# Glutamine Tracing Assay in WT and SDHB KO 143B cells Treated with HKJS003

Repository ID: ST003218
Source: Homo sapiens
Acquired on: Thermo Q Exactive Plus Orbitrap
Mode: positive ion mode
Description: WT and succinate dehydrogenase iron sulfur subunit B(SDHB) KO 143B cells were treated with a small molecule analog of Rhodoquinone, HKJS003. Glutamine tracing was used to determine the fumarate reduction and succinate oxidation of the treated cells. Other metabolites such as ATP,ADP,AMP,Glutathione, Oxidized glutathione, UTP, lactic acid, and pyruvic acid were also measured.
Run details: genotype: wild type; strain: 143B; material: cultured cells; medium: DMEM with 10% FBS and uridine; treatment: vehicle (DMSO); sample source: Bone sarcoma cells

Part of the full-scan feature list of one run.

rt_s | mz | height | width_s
296 | 387.085 | 1.5e5 | 11
296 | 161.108 | 1.1e5 | 16
296 | 166.075 | 1.1e5 | 7
296 | 102.047 | 1.0e5 | 11
296 | 298.115 | 1.0e5 | 13
296 | 478.147 | 8.7e4 | 13
296 | 409.067 | 8.2e4 | 11
296 | 131.165 | 7.0e4 | 56
296 | 93.070 | 6.8e4 | 16
296 | 144.175 | 6.7e4 | 46
296 | 397.111 | 6.2e4 | 20
296 | 168.066 | 5.8e4 | 24
296 | 261.032 | 5.4e4 | 14
296 | 244.098 | 4.7e4 | 6
298 | 120.077 | 3.7e5 | 13
298 | 166.096 | 2.1e5 | 14
298 | 120.087 | 1.6e5 | 14
298 | 226.024 | 1.0e5 | 23
298 | 130.154 | 9.7e4 | 14
298 | 166.066 | 9.6e4 | 10
298 | 263.133 | 7.6e4 | 7
298 | 181.109 | 7.5e4 | 46
298 | 166.109 | 7.4e4 | 11
298 | 108.053 | 6.0e4 | 9
298 | 175.098 | 4.8e4 | 14
298 | 163.991 | 4.8e4 | 24
298 | 106.066 | 4.3e4 | 37
299 | 255.145 | 1.0e5 | 17
299 | 144.066 | 8.4e4 | 77
299 | 276.144 | 8.2e4 | 16
299 | 214.099 | 7.3e4 | 20
299 | 316.137 | 7.1e4 | 30
299 | 91.095 | 6.2e4 | 79
299 | 180.113 | 5.3e4 | 50
299 | 89.060 | 5.1e4 | 26
299 | 264.125 | 4.5e4 | 24
300 | 112.051 | 2.8e5 | 7
300 | 294.155 | 2.0e5 | 30
300 | 170.093 | 7.4e4 | 54
300 | 344.228 | 3.9e4 | 9
300 | 180.138 | 3.6e4 | 17
302 | 113.048 | 1.4e5 | 7
302 | 476.102 | 5.7e4 | 10
303 | 229.155 | 2.4e5 | 17
303 | 124.041 | 6.4e4 | 34
303 | 183.088 | 4.9e4 | 16
303 | 182.118 | 4.3e4 | 13
303 | 708.511 | 4.1e4 | 22
303 | 115.095 | 3.8e4 | 9
303 | 209.013 | 3.7e4 | 19
305 | 189.074 | 8.8e4 | 12
305 | 108.056 | 5.4e4 | 40
305 | 286.238 | 4.4e4 | 30
305 | 436.343 | 3.3e4 | 14
306 | 208.064 | 4.2e4 | 13
306 | 193.145 | 3.9e4 | 14
308 | 141.114 | 1.6e5 | 50
308 | 227.139 | 7.1e4 | 49
308 | 171.157 | 4.3e4 | 14
308 | 196.133 | 3.5e4 | 7
309 | 170.081 | 2.8e5 | 6
309 | 146.980 | 2.5e5 | 259
309 | 198.017 | 1.1e5 | 14
309 | 104.037 | 4.8e4 | 14
309 | 101.060 | 4.1e4 | 17
309 | 702.536 | 3.9e4 | 7
310 | 200.176 | 1.0e5 | 11
310 | 144.928 | 7.4e4 | 14
310 | 277.200 | 6.5e4 | 46
310 | 188.129 | 4.2e4 | 13
310 | 199.170 | 3.9e4 | 17
312 | 128.954 | 2.9e5 | 13
312 | 456.186 | 6.0e4 | 10
313 | 140.037 | 1.2e5 | 13
313 | 237.196 | 4.2e4 | 16
313 | 141.051 | 3.8e4 | 16
315 | 137.046 | 3.3e5 | 16
315 | 250.080 | 1.4e5 | 16
315 | 139.040 | 1.4e5 | 14
315 | 130.154 | 1.0e5 | 36
315 | 251.077 | 1.0e5 | 13
315 | 229.095 | 8.5e4 | 16
315 | 223.169 | 6.4e4 | 189
315 | 155.107 | 6.0e4 | 13
315 | 283.175 | 4.8e4 | 10
316 | 210.114 | 2.8e5 | 19
316 | 114.055 | 1.1e5 | 27
316 | 203.103 | 6.4e4 | 19
316 | 106.087 | 5.9e4 | 14
316 | 159.028 | 5.3e4 | 16
316 | 536.374 | 4.3e4 | 22
316 | 232.170 | 3.8e4 | 17
318 | 192.090 | 1.1e5 | 16
318 | 138.055 | 5.0e4 | 23
318 | 180.045 | 3.7e4 | 13
318 | 74.102 | 3.1e4 | 11
319 | 253.056 | 8.7e4 | 17
319 | 280.163 | 4.3e4 | 26
321 | 136.076 | 3.6e5 | 16
321 | 132.096 | 3.4e5 | 11
321 | 163.087 | 9.2e4 | 20
321 | 326.193 | 8.3e4 | 20
321 | 129.139 | 7.9e4 | 37
321 | 174.055 | 6.2e4 | 11
321 | 253.156 | 5.2e4 | 14
321 | 388.342 | 5.1e4 | 19
321 | 113.060 | 4.6e4 | 23
322 | 203.082 | 3.3e5 | 16
322 | 148.097 | 2.2e5 | 17
322 | 146.060 | 1.9e5 | 13
322 | 86.094 | 1.6e5 | 9
322 | 760.586 | 1.6e5 | 19
322 | 231.074 | 1.6e5 | 13
322 | 132.082 | 1.0e5 | 9
322 | 120.045 | 8.8e4 | 14
322 | 746.605 | 8.4e4 | 20
322 | 86.093 | 6.6e4 | 10
322 | 212.085 | 5.7e4 | 19
322 | 400.244 | 5.3e4 | 20
322 | 102.055 | 4.6e4 | 11
322 | 99.067 | 4.6e4 | 17
322 | 357.147 | 4.6e4 | 32
322 | 165.102 | 4.3e4 | 29
323 | 236.124 | 1.3e5 | 36
323 | 132.094 | 1.2e5 | 16
323 | 132.113 | 1.0e5 | 7
323 | 132.053 | 7.7e4 | 31
323 | 416.261 | 7.7e4 | 7
323 | 272.070 | 7.0e4 | 11
323 | 732.553 | 6.8e4 | 10
323 | 341.098 | 6.4e4 | 14
323 | 168.150 | 6.3e4 | 34
323 | 159.100 | 6.3e4 | 189
323 | 113.083 | 5.4e4 | 39
323 | 268.074 | 5.3e4 | 13
323 | 166.134 | 5.2e4 | 44
323 | 212.106 | 4.8e4 | 16
323 | 150.027 | 4.0e4 | 13
323 | 217.093 | 3.8e4 | 13
325 | 132.109 | 2.6e5 | 11
325 | 114.128 | 1.4e5 | 83
325 | 183.113 | 1.3e5 | 21
325 | 107.967 | 1.0e5 | 20
325 | 132.086 | 1.0e5 | 10
325 | 786.601 | 9.9e4 | 21
325 | 175.087 | 9.6e4 | 21
325 | 193.095 | 9.1e4 | 40
325 | 132.117 | 8.6e4 | 11
325 | 132.090 | 8.1e4 | 13
325 | 253.130 | 7.2e4 | 20
325 | 241.216 | 5.3e4 | 33
325 | 172.146 | 4.9e4 | 29
325 | 184.133 | 4.2e4 | 26
326 | 132.107 | 4.1e5 | 16
326 | 154.084 | 1.8e5 | 10
326 | 132.110 | 1.2e5 | 13
326 | 319.116 | 1.1e5 | 11
326 | 210.079 | 9.8e4 | 17
326 | 271.072 | 9.2e4 | 27
326 | 158.081 | 9.0e4 | 19
326 | 370.234 | 8.6e4 | 11
326 | 531.408 | 6.1e4 | 40
326 | 127.050 | 4.2e4 | 6
328 | 132.097 | 4.1e5 | 14
328 | 176.066 | 3.9e5 | 31
328 | 144.102 | 2.8e5 | 21
328 | 335.106 | 1.2e5 | 16
328 | 198.124 | 5.5e4 | 42
328 | 286.238 | 5.1e4 | 14
328 | 220.133 | 4.8e4 | 11
328 | 144.077 | 4.7e4 | 10
328 | 371.163 | 4.5e4 | 39
329 | 216.059 | 6.8e4 | 23
329 | 261.121 | 6.5e4 | 30
329 | 130.166 | 6.0e4 | 50
329 | 245.150 | 5.8e4 | 14
329 | 168.123 | 5.4e4 | 37
329 | 141.091 | 4.3e4 | 21
329 | 297.243 | 4.3e4 | 32
329 | 388.254 | 4.2e4 | 14
329 | 187.108 | 4.1e4 | 13
331 | 84.056 | 6.4e4 | 108
331 | 388.342 | 5.6e4 | 10
331 | 300.202 | 5.1e4 | 14
331 | 182.093 | 4.9e4 | 34
331 | 102.111 | 4.1e4 | 10
332 | 162.076 | 1.4e5 | 19
332 | 128.954 | 8.0e4 | 9
332 | 163.073 | 7.8e4 | 17
332 | 241.180 | 7.4e4 | 147
332 | 125.091 | 5.0e4 | 14
332 | 164.082 | 4.7e4 | 13
333 | 271.166 | 3.3e5 | 16
333 | 219.098 | 3.2e5 | 17
333 | 167.093 | 3.0e5 | 19
333 | 121.081 | 2.5e5 | 16
333 | 167.087 | 1.4e5 | 13
333 | 225.111 | 1.2e5 | 19
333 | 179.100 | 9.5e4 | 17
333 | 166.083 | 7.6e4 | 16
